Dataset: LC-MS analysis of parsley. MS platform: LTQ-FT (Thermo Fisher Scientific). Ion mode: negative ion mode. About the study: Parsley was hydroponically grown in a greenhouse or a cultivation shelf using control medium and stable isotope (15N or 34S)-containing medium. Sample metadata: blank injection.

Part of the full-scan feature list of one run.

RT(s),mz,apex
5810,379.244,1.9e3
5810,412.237,1.4e3
5810,325.184,1.1e3
5810,749.429,1.1e3
5810,832.414,8.5e2
5812,444.245,1.6e3
5812,620.181,1.1e3
5812,798.429,9.2e2
5815,634.517,1.1e3
5815,513.201,9.4e2
5815,800.426,8.8e2
5815,544.967,8.7e2
5815,565.612,7.9e2
5818,339.215,8.7e2
5818,395.239,7.5e2
5820,844.096,9.5e2
5823,345.471,1.4e3
5823,527.290,1.1e3
5823,394.823,1.1e3
5823,723.528,8.5e2
5823,263.217,8.1e2
5823,826.551,8.0e2
5823,405.268,8.0e2
5826,232.925,1.6e3
5826,617.518,1.3e3
5829,398.258,1.6e3
5829,960.968,1.0e3
5829,883.446,8.1e2
5831,272.231,2.4e3
5831,444.245,2.1e3
5831,601.523,1.2e3
5831,661.473,6.9e2
5834,345.475,1.5e3
5834,431.242,1.3e3
5834,914.812,1.3e3
5834,325.153,1.2e3
5834,689.573,9.8e2
5834,300.262,9.0e2
5834,450.226,8.7e2
5834,310.902,8.7e2
5837,408.268,1.7e3
5837,572.961,1.5e3
5837,648.496,1.4e3
5837,563.545,8.9e2
5837,963.544,8.9e2
5837,673.508,8.7e2
5837,574.327,7.7e2
5837,485.252,7.6e2
5839,615.502,2.0e3
5839,745.545,9.7e2
5839,422.799,8.5e2
5842,454.270,1.4e3
5842,913.809,1.3e3
5842,445.193,1.0e3
5842,893.651,9.4e2
5842,449.944,8.7e2
5845,552.765,2.5e3
5845,502.514,1.8e3
5845,325.184,1.3e3
5845,1151.764,9.2e2
5848,1129.427,1.1e3
5848,611.471,8.5e2
5848,444.973,7.8e2
5848,800.424,7.6e2
5850,444.245,1.8e3
5853,1381.810,2.5e3
5853,1105.460,2.4e3
5853,345.465,1.6e3
5853,325.144,1.2e3
5853,251.071,9.9e2
5853,559.017,9.7e2
5853,565.614,8.3e2
5853,643.534,7.8e2
5856,475.232,6.8e2
5858,368.490,1.2e3
5858,976.949,7.6e2
5861,444.245,2.1e3
5861,430.248,1.1e3
5861,521.096,9.6e2
5861,510.498,9.5e2
5864,789.634,2.1e3
5864,425.189,1.3e3
5864,370.869,1.2e3
5864,1094.932,9.5e2
5864,253.254,9.1e2
5867,1105.444,2.3e3
5867,855.493,2.2e3
5867,490.129,1.9e3
5867,532.130,1.9e3
5867,788.441,1.5e3
5867,492.127,1.4e3
5867,1105.023,1.3e3
5867,482.212,1.2e3
5867,1092.749,1.1e3
5867,520.845,9.8e2
5867,559.888,9.8e2
5867,798.428,9.5e2
5867,422.799,8.1e2
5869,502.486,1.6e3
5869,368.492,9.1e2
5869,449.382,8.6e2
5869,830.418,8.5e2
5872,502.478,1.4e3
5872,461.234,1.4e3
5872,292.891,1.1e3
5872,1118.878,1.0e3
5872,868.449,8.2e2
5872,508.813,6.9e2
5875,789.599,2.0e3
5875,368.485,1.5e3
5875,558.582,7.4e2
5878,368.497,1.5e3
5880,1105.460,2.2e3
5880,502.494,1.7e3
5880,345.467,1.6e3
5880,394.819,1.3e3
5880,921.224,1.3e3
5880,325.143,1.2e3
5880,460.619,9.3e2
5880,251.247,8.9e2
5880,482.320,8.8e2
5880,501.018,8.7e2
5880,614.046,8.6e2
5880,723.509,6.8e2
5880,297.153,6.8e2
5883,1151.764,9.5e2
5886,711.488,1.1e3
5886,958.406,7.0e2
5889,381.260,1.7e3
5889,325.144,1.1e3
5889,520.092,8.8e2
5889,539.338,8.2e2
5891,789.640,1.8e3
5891,502.502,1.3e3
5891,463.274,1.1e3
5891,453.263,9.3e2
5891,797.477,8.8e2
5891,345.470,8.4e2
5894,379.244,1.7e3
5894,440.287,1.1e3
5894,443.260,8.6e2
5894,225.062,7.7e2
5894,506.379,7.6e2
5897,398.258,1.8e3
5897,310.902,1.2e3
5897,574.324,9.1e2
5897,499.222,6.8e2
5900,444.245,2.1e3
5900,267.233,1.0e3
5900,673.508,9.9e2
5900,1118.882,9.6e2
5900,422.266,7.3e2
5902,1381.779,2.1e3
5902,844.096,8.2e2
5902,483.184,8.2e2
5905,605.177,1.5e3
5905,480.922,8.3e2
5905,708.534,7.5e2
5908,408.268,2.2e3
5908,705.498,1.4e3
5908,253.254,1.2e3
5908,738.509,1.1e3
5908,574.327,8.8e2
5908,811.474,8.2e2
5908,766.558,7.9e2
5911,496.349,1.0e3
5911,329.233,9.0e2
5911,313.239,8.2e2
5911,521.474,7.5e2
5911,453.263,7.3e2
5913,501.284,8.9e2
5916,789.584,1.8e3
5916,345.450,1.4e3
5916,368.480,1.2e3
5916,503.199,1.1e3
5916,972.818,7.4e2
5919,691.518,1.8e3
5919,325.129,9.7e2
5919,744.953,8.3e2
5922,513.302,1.1e3
5924,454.270,2.4e3
5924,451.307,1.8e3
5924,446.243,1.5e3
5924,518.218,8.3e2
5924,614.045,8.0e2
5924,523.217,7.6e2
5924,971.816,7.2e2
5927,789.594,2.0e3
5927,425.170,1.2e3
5927,516.853,1.0e3
5927,737.487,7.6e2
5930,285.244,2.5e3
5930,345.452,1.6e3
5930,394.800,1.0e3
5930,325.132,9.8e2
5930,521.202,7.8e2
5930,802.532,7.0e2
5933,405.286,9.9e2
5933,482.211,8.6e2
5933,400.255,7.3e2
